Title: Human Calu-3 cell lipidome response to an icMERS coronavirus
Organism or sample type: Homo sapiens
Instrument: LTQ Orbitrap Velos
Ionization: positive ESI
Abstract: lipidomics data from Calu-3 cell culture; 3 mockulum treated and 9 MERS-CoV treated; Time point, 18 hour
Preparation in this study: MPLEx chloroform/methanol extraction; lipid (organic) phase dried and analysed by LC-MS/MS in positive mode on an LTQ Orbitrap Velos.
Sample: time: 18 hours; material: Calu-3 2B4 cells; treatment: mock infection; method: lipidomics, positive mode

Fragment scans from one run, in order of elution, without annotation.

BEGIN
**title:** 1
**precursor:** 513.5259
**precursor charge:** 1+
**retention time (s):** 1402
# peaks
96.913[22]
130.899[20]
256.264[541]
257.267[999]
258.270[522]
293.795[27]
442.272[22]
468.274[22]
END

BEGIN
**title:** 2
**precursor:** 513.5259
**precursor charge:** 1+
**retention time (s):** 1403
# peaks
256.223[525]
257.239[999]
258.235[516]
END

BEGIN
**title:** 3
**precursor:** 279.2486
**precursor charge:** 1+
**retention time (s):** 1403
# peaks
191.095[32]
248.998[39]
279.250[999]
END

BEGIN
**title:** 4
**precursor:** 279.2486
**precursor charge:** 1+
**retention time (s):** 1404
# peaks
123.108[98]
125.133[81]
151.189[99]
179.220[86]
183.186[56]
191.246[261]
193.202[92]
195.217[68]
219.129[52]
221.270[52]
243.278[213]
244.264[205]
261.249[999]
262.267[444]
END

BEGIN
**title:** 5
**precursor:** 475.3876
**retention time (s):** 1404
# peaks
194.115[999]
345.126[47]
363.136[115]
401.188[90]
419.199[235]
END

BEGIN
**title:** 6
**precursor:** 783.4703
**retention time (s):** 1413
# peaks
273.142[138]
313.193[213]
401.236[127]
473.309[113]
476.285[120]
513.341[189]
545.961[85]
645.929[625]
665.875[461]
666.517[172]
723.582[103]
724.529[113]
765.929[999]
766.568[306]
END

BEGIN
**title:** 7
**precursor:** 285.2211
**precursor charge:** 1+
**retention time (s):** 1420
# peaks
123.024[595]
146.985[280]
169.118[91]
189.212[145]
197.076[352]
201.160[89]
211.118[159]
213.083[128]
225.088[574]
229.091[67]
243.203[604]
267.191[687]
268.258[199]
285.219[999]
END

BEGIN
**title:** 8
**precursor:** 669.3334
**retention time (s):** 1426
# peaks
181.026[52]
245.094[32]
283.110[55]
313.120[135]
369.183[621]
383.199[24]
557.207[359]
613.269[999]
669.332[742]
END

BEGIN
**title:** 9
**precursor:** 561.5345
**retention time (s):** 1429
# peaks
256.307[134]
271.205[91]
289.294[251]
294.360[63]
306.283[999]
352.389[84]
433.984[213]
461.317[152]
473.721[78]
487.547[77]
503.458[157]
543.501[383]
544.488[199]
545.521[91]
END

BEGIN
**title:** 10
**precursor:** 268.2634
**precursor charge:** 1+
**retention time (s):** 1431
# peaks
102.120[38]
111.145[38]
149.059[59]
151.103[35]
163.114[38]
170.109[38]
184.165[60]
186.151[48]
198.191[53]
212.226[39]
233.218[590]
249.190[35]
250.247[46]
251.194[999]
END

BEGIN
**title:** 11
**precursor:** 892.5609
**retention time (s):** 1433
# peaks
256.264[129]
393.082[20]
525.182[140]
581.244[999]
637.307[689]
END

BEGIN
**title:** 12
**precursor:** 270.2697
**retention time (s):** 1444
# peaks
88.116[32]
102.039[28]
217.235[62]
228.247[24]
233.244[49]
234.188[49]
235.161[289]
242.183[33]
252.190[270]
253.216[999]
END

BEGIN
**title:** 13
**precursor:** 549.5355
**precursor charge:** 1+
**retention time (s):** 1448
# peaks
183.991[68]
265.224[24]
268.184[422]
282.223[999]
531.480[24]
532.387[261]
END

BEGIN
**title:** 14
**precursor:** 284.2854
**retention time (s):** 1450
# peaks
150.090[25]
164.215[22]
171.142[20]
185.177[20]
213.213[21]
214.211[23]
227.232[20]
247.273[65]
248.287[127]
249.293[548]
266.302[230]
267.282[999]
END

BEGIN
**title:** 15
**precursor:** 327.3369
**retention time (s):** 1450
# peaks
95.086[113]
98.984[588]
136.836[92]
159.976[85]
174.994[186]
188.778[91]
267.270[112]
268.273[999]
268.298[467]
273.078[104]
294.924[92]
299.315[166]
309.299[179]
END

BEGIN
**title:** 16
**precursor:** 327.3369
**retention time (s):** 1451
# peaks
175.005[79]
243.093[134]
250.948[799]
253.219[105]
255.204[96]
267.302[154]
268.247[416]
269.334[62]
271.327[71]
281.330[97]
291.302[77]
299.286[598]
309.262[999]
310.255[245]
END

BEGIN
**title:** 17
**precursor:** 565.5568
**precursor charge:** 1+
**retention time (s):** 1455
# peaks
266.233[31]
282.259[510]
283.271[999]
284.261[501]
END

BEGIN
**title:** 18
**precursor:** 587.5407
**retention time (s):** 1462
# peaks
282.297[637]
289.308[175]
306.277[999]
370.307[98]
446.243[483]
447.287[185]
471.340[82]
489.353[88]
513.572[76]
527.275[254]
529.559[125]
545.294[73]
569.505[656]
570.440[334]
END

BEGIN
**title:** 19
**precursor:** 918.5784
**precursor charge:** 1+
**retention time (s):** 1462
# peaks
282.279[25]
393.087[64]
525.181[226]
581.243[999]
637.306[309]
END

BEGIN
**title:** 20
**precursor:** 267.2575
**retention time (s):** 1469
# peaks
95.051[108]
97.034[125]
98.063[76]
110.025[93]
111.029[96]
123.124[80]
149.090[84]
150.162[82]
152.186[111]
165.105[97]
192.174[72]
247.272[114]
248.246[789]
249.261[999]
END

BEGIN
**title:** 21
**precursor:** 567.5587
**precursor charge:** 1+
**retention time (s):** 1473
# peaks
248.298[38]
268.296[21]
282.305[156]
283.238[781]
284.225[999]
285.324[777]
286.320[192]
427.275[22]
507.525[22]
509.453[21]
549.470[63]
550.428[20]
END

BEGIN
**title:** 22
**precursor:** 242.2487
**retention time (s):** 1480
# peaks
110.103[46]
127.067[21]
150.147[23]
151.173[29]
153.181[24]
165.143[22]
196.124[26]
207.257[355]
208.185[37]
208.864[23]
224.168[133]
225.204[999]
END

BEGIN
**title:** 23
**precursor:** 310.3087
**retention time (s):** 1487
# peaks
93.080[25]
95.099[63]
97.116[55]
109.107[40]
111.034[35]
120.974[39]
135.141[87]
149.056[37]
239.211[199]
275.311[111]
280.295[889]
281.337[30]
292.299[999]
293.261[486]
END

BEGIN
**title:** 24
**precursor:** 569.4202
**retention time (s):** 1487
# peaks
283.257[115]
285.356[110]
286.344[138]
288.179[999]
428.104[262]
429.002[289]
437.345[82]
497.583[94]
509.353[192]
511.400[69]
533.431[63]
537.408[76]
551.458[313]
552.538[126]
END

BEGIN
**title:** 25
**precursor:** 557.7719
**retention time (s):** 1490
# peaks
255.204[114]
294.314[118]
313.143[108]
371.266[214]
416.922[363]
418.185[103]
497.451[239]
498.464[108]
501.377[138]
515.357[273]
522.587[106]
539.451[457]
540.455[999]
541.643[155]
END

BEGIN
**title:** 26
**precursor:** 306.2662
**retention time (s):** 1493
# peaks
109.930[46]
149.102[40]
156.062[56]
166.138[50]
191.226[59]
205.225[60]
218.170[49]
233.225[46]
250.177[48]
261.311[50]
264.254[64]
271.310[340]
288.315[209]
289.237[999]
END

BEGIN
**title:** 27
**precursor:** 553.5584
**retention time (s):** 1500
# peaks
266.300[22]
270.302[280]
271.304[545]
272.306[264]
282.295[499]
283.285[999]
284.270[576]
535.581[23]
END

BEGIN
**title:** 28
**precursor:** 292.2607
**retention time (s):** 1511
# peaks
111.063[62]
121.053[50]
166.177[76]
178.138[91]
180.047[75]
208.216[220]
222.202[111]
236.160[96]
239.182[134]
257.172[225]
264.323[52]
274.212[997]
275.226[999]
290.033[67]
END

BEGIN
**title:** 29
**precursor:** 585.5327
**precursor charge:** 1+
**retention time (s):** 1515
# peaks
211.110[127]
255.198[114]
304.312[999]
429.306[169]
445.429[143]
451.319[131]
484.514[99]
525.504[280]
541.436[190]
549.638[113]
567.444[711]
568.491[270]
569.475[135]
574.020[203]
END

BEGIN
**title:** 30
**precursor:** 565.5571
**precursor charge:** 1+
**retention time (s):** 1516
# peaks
248.200[21]
266.214[27]
282.247[519]
283.236[999]
284.219[538]
END

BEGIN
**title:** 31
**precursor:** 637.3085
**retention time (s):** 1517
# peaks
147.117[29]
239.047[31]
337.024[156]
353.189[30]
356.204[21]
393.087[280]
469.118[77]
525.180[539]
581.243[999]
637.302[65]
END

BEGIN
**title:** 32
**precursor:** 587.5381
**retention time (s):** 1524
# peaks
289.318[140]
306.359[656]
325.164[130]
446.392[325]
466.987[132]
473.532[197]
529.438[334]
530.546[275]
531.452[999]
532.495[192]
543.553[157]
544.505[207]
569.581[781]
570.529[849]
END

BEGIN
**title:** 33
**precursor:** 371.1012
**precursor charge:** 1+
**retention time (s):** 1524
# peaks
106.086[33]
116.968[69]
149.045[74]
195.036[190]
217.122[54]
266.999[538]
268.979[33]
281.052[149]
282.316[32]
285.010[999]
299.062[125]
324.272[35]
335.202[68]
355.071[160]
END

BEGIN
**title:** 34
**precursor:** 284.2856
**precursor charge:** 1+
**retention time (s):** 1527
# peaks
97.062[20]
150.086[26]
164.175[26]
185.155[22]
214.191[23]
247.215[59]
248.218[151]
249.241[500]
266.258[256]
267.225[999]
END

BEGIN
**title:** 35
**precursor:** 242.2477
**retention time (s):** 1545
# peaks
88.113[171]
102.109[96]
109.080[53]
111.096[72]
121.057[62]
149.186[89]
151.129[59]
183.150[168]
186.233[55]
197.254[128]
200.155[64]
207.193[406]
224.214[634]
225.188[999]
END

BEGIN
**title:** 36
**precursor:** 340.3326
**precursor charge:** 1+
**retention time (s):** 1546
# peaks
252.117[111]
266.293[239]
267.237[138]
268.252[168]
280.253[125]
281.339[131]
282.248[89]
284.313[100]
296.250[135]
298.236[100]
304.344[133]
309.326[729]
322.363[999]
323.311[304]
END

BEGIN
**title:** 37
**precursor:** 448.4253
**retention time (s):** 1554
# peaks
141.146[77]
243.025[120]
289.198[53]
290.209[83]
294.330[999]
295.295[153]
308.159[56]
391.376[94]
393.232[108]
403.257[56]
413.380[66]
430.410[399]
431.457[301]
432.271[150]
END

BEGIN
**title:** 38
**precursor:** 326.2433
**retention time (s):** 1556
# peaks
87.997[38]
111.091[13]
137.123[20]
175.006[14]
183.171[17]
251.079[84]
267.275[39]
269.203[15]
290.229[28]
291.308[18]
298.366[211]
308.360[371]
309.281[45]
326.242[999]
END

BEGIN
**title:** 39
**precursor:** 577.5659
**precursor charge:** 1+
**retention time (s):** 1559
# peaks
265.295[35]
270.260[127]
282.232[260]
291.247[154]
296.239[495]
308.231[999]
360.195[31]
517.427[53]
541.367[29]
542.455[61]
559.537[393]
560.558[186]
561.680[29]
569.085[146]
END

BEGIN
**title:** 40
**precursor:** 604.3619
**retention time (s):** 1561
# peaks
166.023[233]
167.027[54]
184.073[19]
219.174[95]
220.178[115]
221.181[32]
296.842[13]
373.263[14]
384.190[51]
385.193[97]
386.195[100]
559.033[14]
564.962[14]
604.362[999]
END

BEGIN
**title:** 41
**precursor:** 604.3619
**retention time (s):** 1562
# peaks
166.009[592]
323.303[271]
384.307[267]
385.278[999]
386.302[763]
463.479[298]
519.543[339]
541.829[213]
545.561[184]
546.464[733]
569.338[220]
585.655[241]
586.641[953]
587.477[748]
END

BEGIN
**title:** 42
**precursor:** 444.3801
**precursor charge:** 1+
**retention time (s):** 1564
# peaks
95.924[130]
98.879[128]
101.901[156]
176.993[999]
262.049[141]
262.065[119]
326.245[168]
339.118[180]
375.247[145]
394.305[142]
END

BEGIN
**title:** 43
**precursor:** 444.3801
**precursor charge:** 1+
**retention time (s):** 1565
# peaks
176.981[496]
257.170[127]
292.269[187]
365.322[138]
370.225[121]
381.324[119]
384.125[129]
386.229[122]
399.404[305]
402.331[155]
426.403[903]
427.361[999]
428.367[170]
429.165[637]
END

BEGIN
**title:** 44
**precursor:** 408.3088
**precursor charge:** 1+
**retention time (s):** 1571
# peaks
220.150[211]
221.114[999]
222.115[300]
249.153[323]
250.112[984]
266.231[698]
326.295[147]
348.279[240]
349.216[113]
362.298[728]
363.231[616]
390.285[458]
391.395[241]
406.294[331]
END

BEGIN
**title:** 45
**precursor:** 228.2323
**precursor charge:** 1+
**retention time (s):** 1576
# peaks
95.040[45]
97.082[37]
129.148[22]
135.040[30]
151.073[20]
175.100[385]
193.145[917]
210.235[193]
211.167[999]
228.233[346]
END

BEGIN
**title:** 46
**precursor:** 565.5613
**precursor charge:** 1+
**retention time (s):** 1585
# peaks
270.281[459]
279.335[27]
282.277[256]
283.355[394]
284.266[189]
296.281[999]
393.386[28]
505.490[35]
547.460[96]
548.469[129]
END

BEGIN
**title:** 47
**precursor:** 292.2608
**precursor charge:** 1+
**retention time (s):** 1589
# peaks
95.085[669]
97.065[469]
97.101[462]
107.086[299]
109.101[999]
121.101[372]
123.117[888]
125.096[470]
128.954[584]
137.132[484]
149.133[590]
165.166[342]
167.144[395]
275.271[362]
END

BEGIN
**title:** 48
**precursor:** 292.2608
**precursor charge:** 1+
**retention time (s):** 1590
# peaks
95.030[59]
109.124[86]
111.034[54]
123.125[132]
137.172[73]
139.122[60]
149.138[80]
167.148[123]
191.197[136]
219.222[51]
235.246[58]
275.262[999]
276.245[100]
277.205[117]
END

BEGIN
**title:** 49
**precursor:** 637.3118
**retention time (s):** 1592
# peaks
165.031[44]
241.063[32]
297.126[54]
353.188[713]
393.087[34]
525.165[83]
525.228[139]
581.225[245]
581.289[999]
END

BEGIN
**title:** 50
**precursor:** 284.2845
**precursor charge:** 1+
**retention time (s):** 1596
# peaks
151.098[24]
199.170[22]
228.231[21]
247.250[58]
248.232[57]
249.230[507]
266.243[139]
267.251[999]
284.287[248]
END

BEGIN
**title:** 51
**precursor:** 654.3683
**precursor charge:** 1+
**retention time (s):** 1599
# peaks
196.109[28]
373.401[27]
481.465[25]
488.663[24]
496.411[30]
511.335[86]
513.438[36]
569.334[73]
573.552[29]
593.343[58]
594.565[43]
596.470[50]
636.613[152]
637.457[999]
END

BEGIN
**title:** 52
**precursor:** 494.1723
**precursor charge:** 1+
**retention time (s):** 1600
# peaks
149.160[41]
339.316[44]
422.449[42]
431.827[83]
433.485[61]
435.425[100]
436.481[289]
448.328[96]
449.462[56]
452.554[52]
458.561[59]
475.305[372]
476.403[999]
477.384[139]
END

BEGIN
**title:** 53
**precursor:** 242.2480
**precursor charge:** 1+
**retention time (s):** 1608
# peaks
97.114[83]
102.108[128]
111.106[198]
123.008[78]
144.129[77]
157.009[81]
184.136[117]
187.153[81]
189.164[296]
198.085[87]
207.241[268]
208.198[152]
224.133[999]
225.237[831]
END

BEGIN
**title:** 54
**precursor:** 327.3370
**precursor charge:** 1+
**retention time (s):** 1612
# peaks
123.077[61]
243.180[97]
250.995[401]
255.230[101]
267.178[68]
269.239[200]
271.199[41]
281.208[55]
285.256[94]
286.344[44]
291.300[60]
299.361[82]
309.253[999]
310.290[319]
END

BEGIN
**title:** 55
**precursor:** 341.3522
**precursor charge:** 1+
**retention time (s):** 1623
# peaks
95.090[111]
209.153[163]
215.164[117]
229.098[139]
265.245[129]
269.321[96]
271.266[328]
283.274[113]
295.239[165]
312.671[102]
323.326[801]
324.341[999]
325.160[320]
326.071[186]
END

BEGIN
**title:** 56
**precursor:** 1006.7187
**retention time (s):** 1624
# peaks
273.149[328]
277.285[832]
291.132[424]
295.254[999]
351.300[325]
515.515[258]
517.414[336]
535.519[334]
549.484[278]
627.635[448]
641.550[725]
645.698[361]
659.534[257]
989.751[347]
END

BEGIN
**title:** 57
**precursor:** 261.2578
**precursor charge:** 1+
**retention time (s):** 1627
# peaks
81.114[210]
95.087[210]
109.142[227]
121.011[483]
135.028[970]
149.086[999]
163.206[754]
165.114[314]
177.118[628]
179.188[236]
191.121[494]
205.165[515]
219.173[183]
243.242[228]
END

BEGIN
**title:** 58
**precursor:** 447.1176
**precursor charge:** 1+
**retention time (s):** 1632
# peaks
128.953[61]
147.066[97]
149.045[350]
151.042[87]
183.149[98]
259.012[61]
326.983[69]
341.018[197]
342.020[157]
343.016[999]
359.031[153]
360.027[124]
361.027[845]
391.241[63]
END

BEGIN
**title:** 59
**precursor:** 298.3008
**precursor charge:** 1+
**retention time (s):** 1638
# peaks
199.146[21]
213.203[20]
228.248[22]
242.201[25]
261.262[56]
262.321[33]
263.270[494]
280.259[78]
281.262[999]
END

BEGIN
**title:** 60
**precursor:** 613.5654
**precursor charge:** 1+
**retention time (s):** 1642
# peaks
344.079[56]
356.401[66]
357.264[60]
475.467[91]
502.518[269]
528.343[57]
529.160[78]
553.561[63]
557.391[52]
571.197[100]
595.422[194]
596.486[999]
597.550[135]
598.440[48]
END
